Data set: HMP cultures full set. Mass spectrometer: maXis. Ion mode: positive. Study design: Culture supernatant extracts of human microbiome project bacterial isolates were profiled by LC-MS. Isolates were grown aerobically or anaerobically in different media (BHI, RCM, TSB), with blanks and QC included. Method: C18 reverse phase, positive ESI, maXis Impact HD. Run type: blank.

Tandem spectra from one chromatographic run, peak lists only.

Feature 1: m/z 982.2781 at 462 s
504.1059|432
503.1065|713
430.0892|515
429.0879|996
359.0310|372
355.0710|828
299.0611|1000
239.0945|782
225.0427|452
149.0438|418

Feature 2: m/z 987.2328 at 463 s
987.2339|821
985.2325|1000
503.1019|233
430.0925|279
355.0691|177
301.0571|201
299.0589|347
239.0978|195
225.0395|187
149.0450|199

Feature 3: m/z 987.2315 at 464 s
987.2330|678
985.2358|1000
505.1016|391
431.0863|387
301.0608|272
300.0595|353
299.0626|308
239.0945|347
225.0428|234
149.0441|224

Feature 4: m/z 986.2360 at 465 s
986.2307|1000
505.1109|402
504.1135|381
503.1058|366
431.0918|563
430.0910|413
355.0735|615
299.0622|505
239.0958|447
225.0444|334

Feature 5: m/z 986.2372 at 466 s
986.2316|1000
506.1079|426
504.1086|409
431.0872|685
430.0903|469
429.0870|525
355.0694|486
301.0576|410
299.0596|542
239.0947|758

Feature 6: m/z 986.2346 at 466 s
986.2355|1000
505.1018|373
431.0862|539
430.0894|376
429.0880|370
355.0677|534
300.0617|476
299.0620|762
239.0930|624
225.0429|388

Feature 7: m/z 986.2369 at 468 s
986.2352|1000
505.1048|519
431.0838|471
430.0881|510
429.0900|470
357.0679|521
355.0677|545
301.0577|495
299.0596|619
239.0967|558

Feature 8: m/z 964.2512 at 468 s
503.1060|352
430.0898|293
429.0898|537
359.0281|376
355.0688|541
300.0618|299
299.0590|1000
281.0528|388
239.0950|511
149.0458|365

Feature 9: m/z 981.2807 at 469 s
504.1075|367
503.1075|717
430.0897|346
429.0889|1000
359.0262|403
355.0713|662
299.0604|919
239.0953|637
225.0428|494
149.0433|341

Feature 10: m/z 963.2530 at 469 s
503.1124|406
429.0902|984
359.0345|501
355.0705|586
300.0636|383
299.0600|965
285.0106|288
239.0941|655
225.0429|1000
149.0438|341

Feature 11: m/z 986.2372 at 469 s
986.2358|1000
505.1055|568
504.1043|397
503.1067|383
431.0860|574
430.0902|525
429.0888|456
355.0704|620
299.0606|637
239.0953|619

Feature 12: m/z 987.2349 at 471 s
987.2336|800
985.2354|1000
432.0823|296
431.0856|302
429.0878|318
355.0732|252
301.0614|263
299.0616|414
239.0946|312
225.0447|436

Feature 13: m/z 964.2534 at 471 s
503.1141|391
430.0935|325
429.0898|604
355.0709|544
300.0586|260
299.0602|1000
239.0950|684
221.0830|282
167.0553|300
149.0446|271

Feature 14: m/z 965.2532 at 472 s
503.1080|564
359.0266|690
299.0616|1000
285.0125|577
281.0495|500
239.0933|757
225.0405|936
221.0867|428
167.0569|413
149.0426|743

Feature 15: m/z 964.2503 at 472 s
503.1076|616
430.0899|585
429.0896|694
359.0279|337
356.0723|373
355.0728|681
300.0616|313
299.0610|1000
281.0504|389
239.0932|506

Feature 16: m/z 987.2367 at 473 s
987.2354|679
985.2355|1000
431.0870|274
429.0905|249
357.0703|317
301.0611|269
300.0645|339
239.0944|417
225.0424|291
149.0446|245

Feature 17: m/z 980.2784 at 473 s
504.1095|426
503.1087|797
430.0874|416
429.0888|1000
359.0292|470
355.0700|779
299.0615|921
239.0950|819
225.0438|511
149.0436|363

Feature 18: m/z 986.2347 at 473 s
986.2327|1000
505.1061|693
431.0876|607
429.0903|567
357.0669|477
355.0695|623
301.0622|489
299.0605|677
281.0510|475
239.0946|790

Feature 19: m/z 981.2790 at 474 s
503.1073|565
429.0869|709
359.0270|406
355.0699|767
299.0616|1000
281.0510|428
239.0947|700
225.0406|485
221.0840|386
149.0446|304

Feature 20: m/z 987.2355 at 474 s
987.2355|687
985.2302|1000
431.0854|260
357.0637|169
299.0646|295
241.0913|183
239.0945|245
225.0421|234
167.0528|209
149.0462|169

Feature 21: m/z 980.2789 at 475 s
503.1077|773
429.0885|959
359.0278|370
355.0702|997
299.0617|1000
281.0506|492
239.0950|838
225.0442|648
221.0843|399
149.0449|517

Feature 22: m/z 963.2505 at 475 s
430.0867|432
429.0860|740
359.0301|597
355.0704|953
299.0625|764
281.0505|519
239.0950|1000
225.0417|745
221.0854|592
167.0552|396

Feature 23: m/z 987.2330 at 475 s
987.2349|747
985.2343|1000
431.0873|292
356.0714|234
301.0569|291
300.0629|237
299.0627|301
239.0935|300
225.0431|259
149.0445|319

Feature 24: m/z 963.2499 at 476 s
503.1060|650
429.0879|809
359.0288|508
355.0697|830
300.0623|254
299.0621|999
281.0518|259
239.0942|1000
225.0427|385
149.0452|259

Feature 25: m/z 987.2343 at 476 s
987.2401|630
985.2388|1000
431.0892|283
357.0675|313
356.0694|228
355.0672|248
299.0609|453
240.0985|230
239.0945|259
149.0437|311

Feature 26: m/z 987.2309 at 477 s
987.2322|932
985.2347|1000
505.1027|199
432.0839|194
431.0897|283
430.0902|210
355.0697|220
301.0577|207
299.0643|254
239.0954|219

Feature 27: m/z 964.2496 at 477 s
430.0862|298
429.0888|468
359.0289|357
356.0682|305
355.0680|522
299.0616|1000
239.0963|389
225.0408|440
221.0862|248
149.0434|299

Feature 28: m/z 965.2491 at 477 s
503.1049|315
429.0913|394
359.0269|360
355.0705|525
299.0597|1000
281.0496|430
239.0926|729
225.0440|448
167.0550|358
149.0446|627

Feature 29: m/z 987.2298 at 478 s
987.2303|643
985.2322|1000
506.1048|155
505.1074|147
431.0849|260
430.0881|228
300.0634|173
299.0613|211
239.0961|162
225.0428|149

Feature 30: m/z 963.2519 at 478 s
503.1121|451
429.0902|717
359.0276|546
355.0700|655
299.0622|1000
281.0521|361
239.0947|985
225.0423|726
221.0833|428
149.0462|408
